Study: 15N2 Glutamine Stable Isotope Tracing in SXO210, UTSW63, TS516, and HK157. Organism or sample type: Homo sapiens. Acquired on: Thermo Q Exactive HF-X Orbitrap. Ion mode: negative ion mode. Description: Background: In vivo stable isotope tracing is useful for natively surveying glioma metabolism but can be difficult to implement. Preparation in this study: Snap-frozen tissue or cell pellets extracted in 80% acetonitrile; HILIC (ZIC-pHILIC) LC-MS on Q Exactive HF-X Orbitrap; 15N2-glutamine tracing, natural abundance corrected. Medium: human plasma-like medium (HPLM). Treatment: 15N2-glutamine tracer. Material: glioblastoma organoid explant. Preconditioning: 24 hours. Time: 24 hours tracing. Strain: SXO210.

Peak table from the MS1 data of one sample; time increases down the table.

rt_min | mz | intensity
8.16 | 158.046 | 6.7e4
8.18 | 102.020 | 3.8e5
8.18 | 181.009 | 1.6e5
8.18 | 135.045 | 1.3e5
8.18 | 310.902 | 1.2e5
8.18 | 112.015 | 6.2e4
8.20 | 119.037 | 3.7e5
8.20 | 173.957 | 3.6e5
8.20 | 201.025 | 1.8e5
8.20 | 155.947 | 1.3e5
8.20 | 116.928 | 1.1e5
8.20 | 220.944 | 7.4e4
8.22 | 165.024 | 8.4e5
8.22 | 166.054 | 6.4e5
8.22 | 126.018 | 3.6e5
8.22 | 296.051 | 2.5e5
8.22 | 345.079 | 1.2e5
8.22 | 96.977 | 1.0e5
8.22 | 196.065 | 1.0e5
8.22 | 299.026 | 8.3e4
8.24 | 83.025 | 8.0e5
8.24 | 165.031 | 3.9e5
8.24 | 165.028 | 3.6e5
8.24 | 132.056 | 3.5e5
8.24 | 91.030 | 2.9e5
8.24 | 121.026 | 2.5e5
8.24 | 186.038 | 2.3e5
8.24 | 236.030 | 2.1e5
8.24 | 107.036 | 2.0e5
8.24 | 123.056 | 1.3e5
8.24 | 110.036 | 1.0e5
8.24 | 247.022 | 7.5e4
8.24 | 272.007 | 7.4e4
8.24 | 97.041 | 7.4e4
8.24 | 138.029 | 6.0e4
8.26 | 121.055 | 6.0e5
8.26 | 278.000 | 4.9e5
8.26 | 231.060 | 2.9e5
8.26 | 140.012 | 1.5e5
8.26 | 161.994 | 1.0e5
